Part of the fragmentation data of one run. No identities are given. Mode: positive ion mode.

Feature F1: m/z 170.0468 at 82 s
mz=68.9821; I=51
mz=86.9926; I=362
mz=100.0240; I=93
mz=105.0032; I=999
mz=118.0340; I=44
mz=123.0137; I=277
mz=128.0189; I=491
mz=129.0202; I=132
mz=137.0403; I=44
mz=146.0295; I=108
mz=147.0236; I=179
mz=147.0499; I=157
mz=165.0356; I=44
mz=165.0606; I=125

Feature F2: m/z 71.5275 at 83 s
mz=50.5161; I=53
mz=58.9980; I=221
mz=59.5213; I=999
mz=59.9987; I=63
mz=60.0216; I=184
mz=60.5201; I=216
mz=68.5264; I=647
mz=69.0268; I=97
mz=69.5252; I=141
mz=71.5297; I=130

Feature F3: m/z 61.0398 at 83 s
mz=56.9649; I=63
mz=61.0398; I=999

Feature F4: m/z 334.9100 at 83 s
mz=90.9765; I=999
mz=92.0819; I=105
mz=106.9504; I=100
mz=180.8662; I=74
mz=218.9842; I=140
mz=220.9327; I=144
mz=220.9808; I=234
mz=236.9579; I=83
mz=284.9377; I=88
mz=299.0354; I=70
mz=317.0524; I=172

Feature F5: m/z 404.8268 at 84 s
mz=122.9243; I=999
mz=207.0503; I=235
mz=223.0240; I=131
mz=236.9048; I=256
mz=253.0429; I=278
mz=320.8653; I=40
mz=337.0052; I=111

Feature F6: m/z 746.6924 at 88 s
mz=122.9243; I=734
mz=190.9116; I=290
mz=206.8855; I=581
mz=223.0239; I=57
mz=258.8987; I=153
mz=274.8727; I=999
mz=290.8466; I=397
mz=342.8587; I=51
mz=358.8354; I=75
mz=426.8202; I=65

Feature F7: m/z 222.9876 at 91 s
mz=107.0611; I=38
mz=115.9798; I=42
mz=116.0712; I=48
mz=134.0266; I=75
mz=142.1092; I=42
mz=158.9855; I=51
mz=177.0949; I=142
mz=187.0796; I=53
mz=204.9771; I=71
mz=205.0897; I=140
mz=207.0309; I=308
mz=222.9878; I=999

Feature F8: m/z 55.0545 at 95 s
mz=53.0025; I=147
mz=53.0389; I=378
mz=55.0545; I=999

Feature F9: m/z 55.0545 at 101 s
mz=51.0232; I=19
mz=53.0025; I=155
mz=53.0389; I=347
mz=55.0545; I=999

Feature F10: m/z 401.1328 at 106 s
mz=70.0650; I=41
mz=112.0868; I=51
mz=175.1188; I=50
mz=255.1447; I=458
mz=285.1546; I=477
mz=303.1656; I=999

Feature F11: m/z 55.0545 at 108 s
mz=53.0025; I=143
mz=53.0389; I=342
mz=55.0545; I=999

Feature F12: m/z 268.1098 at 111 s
mz=122.0711; I=999
mz=123.0745; I=877
mz=124.0878; I=106
mz=125.0904; I=104
mz=146.0433; I=247
mz=147.0467; I=199
mz=239.1040; I=47

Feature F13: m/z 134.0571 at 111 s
mz=55.0418; I=44
mz=81.0446; I=300
mz=82.0477; I=85
mz=82.0522; I=79
mz=112.0214; I=316
mz=113.0227; I=96
mz=113.0295; I=122
mz=114.0172; I=257
mz=114.0328; I=115
mz=115.0252; I=163
mz=122.0711; I=45
mz=123.0789; I=999
mz=124.0826; I=438
mz=134.0567; I=167

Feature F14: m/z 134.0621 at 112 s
mz=55.0419; I=42
mz=81.0446; I=312
mz=82.0479; I=76
mz=82.0525; I=82
mz=112.0214; I=305
mz=113.0241; I=100
mz=113.0295; I=119
mz=114.0172; I=280
mz=114.0329; I=117
mz=115.0251; I=169
mz=122.0711; I=43
mz=123.0789; I=999
mz=124.0826; I=434

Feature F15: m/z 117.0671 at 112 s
mz=70.0651; I=268
mz=71.0684; I=999

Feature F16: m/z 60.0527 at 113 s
mz=54.0059; I=12
mz=60.0527; I=999

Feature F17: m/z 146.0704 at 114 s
mz=60.0809; I=606
mz=87.0439; I=999

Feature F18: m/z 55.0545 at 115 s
mz=53.0025; I=153
mz=53.0389; I=333
mz=55.0545; I=999

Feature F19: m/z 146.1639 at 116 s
mz=60.0810; I=577
mz=87.0439; I=999

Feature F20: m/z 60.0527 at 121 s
mz=54.0057; I=7
mz=60.0527; I=999

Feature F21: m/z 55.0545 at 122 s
mz=53.0025; I=163
mz=53.0389; I=330
mz=55.0545; I=999

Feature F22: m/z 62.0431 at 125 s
mz=53.9443; I=36
mz=62.0432; I=999

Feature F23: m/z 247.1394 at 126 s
mz=70.0651; I=193
mz=87.0551; I=37
mz=90.0548; I=42
mz=114.0661; I=105
mz=115.0498; I=36
mz=115.0865; I=80
mz=116.0704; I=300
mz=122.0714; I=35
mz=126.0371; I=27
mz=132.0766; I=217
mz=133.0969; I=165
mz=158.0920; I=131
mz=159.0761; I=155
mz=183.0760; I=41
mz=202.1181; I=72
mz=229.0991; I=31
mz=229.1193; I=86
mz=247.1381; I=999

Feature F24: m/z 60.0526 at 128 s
mz=54.0058; I=9
mz=60.0527; I=999

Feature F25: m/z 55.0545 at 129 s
mz=51.0234; I=19
mz=53.0025; I=142
mz=53.0389; I=322
mz=55.0545; I=999

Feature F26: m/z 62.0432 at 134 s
mz=62.0320; I=487
mz=62.0369; I=612
mz=62.0432; I=999

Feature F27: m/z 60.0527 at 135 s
mz=54.0058; I=9
mz=60.0527; I=999

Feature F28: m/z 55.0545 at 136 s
mz=53.0025; I=139
mz=53.0389; I=343
mz=55.0545; I=999

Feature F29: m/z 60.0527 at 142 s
mz=54.0059; I=11
mz=60.0527; I=999

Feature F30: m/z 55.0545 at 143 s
mz=51.0233; I=19
mz=53.0025; I=156
mz=53.0389; I=376
mz=55.0545; I=999

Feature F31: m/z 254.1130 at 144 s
mz=124.0392; I=92
mz=146.0710; I=390
mz=208.0625; I=86
mz=218.0924; I=100
mz=236.1027; I=999

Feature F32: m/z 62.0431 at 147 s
mz=62.0320; I=431
mz=62.0368; I=679
mz=62.0432; I=999

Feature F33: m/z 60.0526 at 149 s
mz=54.0060; I=7
mz=60.0527; I=999

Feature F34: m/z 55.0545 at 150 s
mz=51.0232; I=15
mz=53.0025; I=154
mz=53.0389; I=340
mz=55.0545; I=999

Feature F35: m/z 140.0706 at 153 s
mz=81.0446; I=999
mz=122.0710; I=668

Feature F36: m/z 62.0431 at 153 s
mz=57.8867; I=38
mz=62.0432; I=999

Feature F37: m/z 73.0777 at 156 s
mz=55.0545; I=453
mz=56.0578; I=999
mz=57.0575; I=68
mz=58.0609; I=185

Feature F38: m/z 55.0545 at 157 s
mz=53.0025; I=144
mz=53.0389; I=384
mz=55.0545; I=999

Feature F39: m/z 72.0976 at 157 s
mz=55.0545; I=999
mz=56.0497; I=51
mz=57.0575; I=289

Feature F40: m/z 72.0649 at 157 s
mz=55.0545; I=999
mz=56.0497; I=50
mz=57.0575; I=300

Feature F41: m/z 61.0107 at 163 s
mz=59.0493; I=8
mz=61.0108; I=999

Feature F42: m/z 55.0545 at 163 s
mz=53.0025; I=152
mz=53.0389; I=351
mz=55.0545; I=999

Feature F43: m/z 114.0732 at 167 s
mz=68.0495; I=40
mz=71.0321; I=45
mz=72.9371; I=999
mz=73.0467; I=42
mz=90.9476; I=644
mz=91.0572; I=172
mz=108.9581; I=166

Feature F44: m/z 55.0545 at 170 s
mz=51.0233; I=20
mz=53.0025; I=166
mz=53.0389; I=353
mz=55.0545; I=999

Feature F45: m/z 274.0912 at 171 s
mz=70.0652; I=93
mz=84.0443; I=136
mz=97.0283; I=224
mz=109.0283; I=218
mz=114.0549; I=151
mz=122.0710; I=174
mz=127.0394; I=110
mz=128.1069; I=121
mz=130.0497; I=535
mz=130.1224; I=320
mz=142.0497; I=999
mz=192.0655; I=191
mz=199.1807; I=178
mz=226.0719; I=100
mz=228.1115; I=107
mz=238.0701; I=559
mz=256.0811; I=214
mz=256.1263; I=102

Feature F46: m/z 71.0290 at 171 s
mz=50.5161; I=78
mz=53.0026; I=72
mz=54.0341; I=49
mz=55.9347; I=50
mz=58.9980; I=210
mz=59.5213; I=999
mz=60.0217; I=63
mz=65.7053; I=50
mz=68.5264; I=767
mz=69.0269; I=121
mz=71.0290; I=679

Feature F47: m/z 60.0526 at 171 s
mz=60.0446; I=999
mz=60.0527; I=722
mz=60.0810; I=788

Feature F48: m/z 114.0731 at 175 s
mz=68.0495; I=67
mz=72.9370; I=999
mz=90.9475; I=613
mz=91.0572; I=163
mz=108.9581; I=161

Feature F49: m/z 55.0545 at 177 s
mz=51.0232; I=18
mz=53.0025; I=174
mz=53.0389; I=329
mz=55.0545; I=999

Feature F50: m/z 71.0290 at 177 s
mz=50.5160; I=49
mz=53.0025; I=95
mz=54.8713; I=45
mz=56.9650; I=52
mz=58.9979; I=171
mz=59.5213; I=999
mz=60.0216; I=113
mz=68.5264; I=596
mz=69.0270; I=71
mz=71.0290; I=719

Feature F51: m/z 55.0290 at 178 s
mz=53.0025; I=513
mz=53.0389; I=999

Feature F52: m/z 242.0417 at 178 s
mz=81.0335; I=238
mz=114.0658; I=300
mz=126.0647; I=201
mz=128.0710; I=362
mz=129.1021; I=540
mz=148.1318; I=168
mz=152.0704; I=400
mz=182.0927; I=662
mz=183.0763; I=547
mz=195.9534; I=170
mz=224.0920; I=568
mz=225.0982; I=197
mz=242.0410; I=999

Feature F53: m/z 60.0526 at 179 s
mz=60.0446; I=999
mz=60.0527; I=823
mz=60.0810; I=726

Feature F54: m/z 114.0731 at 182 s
mz=68.0495; I=589
mz=72.0807; I=41
mz=72.9370; I=999
mz=73.0467; I=54
mz=84.0443; I=41
mz=90.9476; I=684
mz=91.0572; I=186
mz=108.9582; I=166

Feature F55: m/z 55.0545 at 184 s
mz=53.0025; I=161
mz=53.0389; I=355
mz=55.0545; I=999

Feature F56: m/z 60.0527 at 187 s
mz=60.0446; I=999
mz=60.0527; I=905
mz=60.0809; I=640

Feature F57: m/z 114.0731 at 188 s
mz=68.0495; I=316
mz=72.0807; I=43
mz=72.9370; I=999
mz=73.0467; I=49
mz=90.9475; I=652
mz=91.0572; I=192
mz=108.9581; I=171

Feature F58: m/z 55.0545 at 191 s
mz=51.0233; I=16
mz=53.0025; I=164
mz=53.0389; I=343
mz=55.0545; I=999

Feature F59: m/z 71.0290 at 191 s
mz=50.5160; I=54
mz=53.0025; I=116
mz=54.0341; I=54
mz=55.9347; I=112
mz=56.2834; I=47
mz=58.9980; I=166
mz=59.5213; I=999
mz=60.0216; I=115
mz=63.5853; I=48
mz=68.5264; I=457
mz=69.0272; I=60
mz=71.0291; I=597

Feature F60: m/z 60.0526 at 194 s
mz=59.9611; I=12
mz=60.0446; I=999
mz=60.0527; I=911
mz=60.0809; I=698

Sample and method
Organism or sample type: Homo sapiens
Method: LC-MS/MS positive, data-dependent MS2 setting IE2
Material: stool
Extract: wet
Treatment: omnivore diet
Study: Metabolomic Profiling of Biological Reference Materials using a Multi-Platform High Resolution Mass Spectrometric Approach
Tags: Metabolomics, Biofluid
Accession: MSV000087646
